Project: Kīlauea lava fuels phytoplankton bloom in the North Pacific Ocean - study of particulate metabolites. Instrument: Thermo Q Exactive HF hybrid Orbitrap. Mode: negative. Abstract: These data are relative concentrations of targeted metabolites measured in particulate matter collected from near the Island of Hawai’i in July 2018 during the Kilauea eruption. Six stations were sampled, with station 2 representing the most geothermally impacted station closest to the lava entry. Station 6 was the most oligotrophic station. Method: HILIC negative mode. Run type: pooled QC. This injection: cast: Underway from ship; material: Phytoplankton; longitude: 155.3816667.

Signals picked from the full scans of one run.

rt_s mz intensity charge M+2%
1071 60.9569 1.9e5 - -
1071 258.9112 8.3e4 - -
1071 234.9473 7.5e4 - -
1071 224.9270 5.8e4 - -
1073 227.7426 1.4e5 - -
1073 199.1699 6.8e4 - -
1074 237.9045 1.1e5 - -
1075 264.9433 1.7e5 - -
1076 152.9169 2.8e5 - -
1076 210.9081 1.2e5 - -
1076 228.0702 7.8e4 - -
1077 61.0092 1.2e5 - -
1077 98.0237 1.2e5 - -
1079 258.9113 8.0e4 - -
1079 133.0174 6.3e4 - -
1080 60.8695 3.1e5 - -
1080 284.2682 8.3e4 - -
1081 61.0109 1.1e5 - -
1081 165.0187 1.0e5 - -
1081 233.1548 6.2e4 - -
1083 312.8757 7.8e4 - -
1084 118.9258 6.9e4 - -
1084 283.6297 6.3e4 - -
1085 61.0270 2.1e5 - -
1085 342.8528 1.1e5 - -
1085 334.8642 8.2e4 - -
1085 149.0083 6.8e4 - -
1085 84.0080 5.8e4 - -
1086 127.8964 9.7e4 - -
1086 60.9785 9.3e4 - -
1086 224.9272 7.4e4 - -
1087 348.8703 1.1e5 - -
1087 192.9339 5.1e4 - -
1088 60.8695 3.4e5 - -
1089 131.0817 1.7e5 - -
1089 250.8944 1.1e5 - -
1089 160.9786 8.8e4 - -
1089 214.8327 8.4e4 - -
1089 89.0233 6.2e4 - -
1090 60.9744 1.3e5 - -
1090 269.9024 8.0e4 - -
1091 152.9168 5.5e4 - -
1092 61.0094 1.6e5 - -
1092 207.9531 1.5e5 - -
1092 186.9331 9.1e4 - -
1092 291.8690 6.7e4 - -
1093 60.9672 3.5e5 - -
1094 60.9736 1.1e5 - -
1094 241.8950 7.9e4 - -
1096 136.9391 9.5e4 - -
1096 334.8645 7.6e4 - -
1097 93.0335 3.2e5 - -
1097 60.9474 1.8e5 - -
1097 236.8708 8.0e4 - -
1099 227.7429 1.4e5 - -
1099 233.1547 7.6e4 - -
1099 342.8533 7.0e4 - -
1100 61.0098 1.3e5 - -
1100 250.9247 8.7e4 - -
1100 165.0187 6.2e4 - -
1101 60.9793 8.2e4 - -
1102 214.0804 2.3e5 - -
1102 132.0556 1.8e5 - -
1102 120.0558 1.0e5 - -
1102 171.0668 1.0e5 - -
1102 122.0350 9.9e4 - -
1102 171.1384 9.8e4 - -
1102 118.0402 7.7e4 - -
1104 91.0290 1.8e5 - -
1104 148.0509 1.2e5 - -
1105 238.9078 1.0e5 - -
1105 300.8683 7.6e4 - -
1105 250.1451 5.5e4 - -
1106 312.8759 1.0e5 - -
1107 290.8661 7.4e4 - -
1107 172.9575 6.4e4 - -
1108 237.9045 1.3e5 - -
1108 283.6297 8.8e4 - -
1108 129.0548 8.6e4 - -
1109 133.9843 1.4e5 - -
1109 250.8946 1.2e5 - -
1109 284.8787 8.9e4 - -
1109 84.0079 7.5e4 - -
1110 61.0270 1.8e5 - -
1110 213.0738 2.6e5 - -
1110 192.9719 1.1e5 - -
1110 127.8964 8.9e4 - -
1110 214.9334 8.2e4 - -
1112 214.0804 2.5e5 - -
1112 234.8722 1.1e5 - -
1112 241.8953 8.4e4 - -
1113 60.9572 1.6e5 - -
1113 85.0284 8.6e4 - -
1114 306.9004 1.1e5 - -
1114 107.0492 7.4e4 - -
1114 284.3815 6.7e4 - -
1115 60.9566 2.2e5 - -
1115 214.8326 8.2e4 - -
1116 145.0511 2.3e5 - -
1116 92.0243 1.3e5 - -
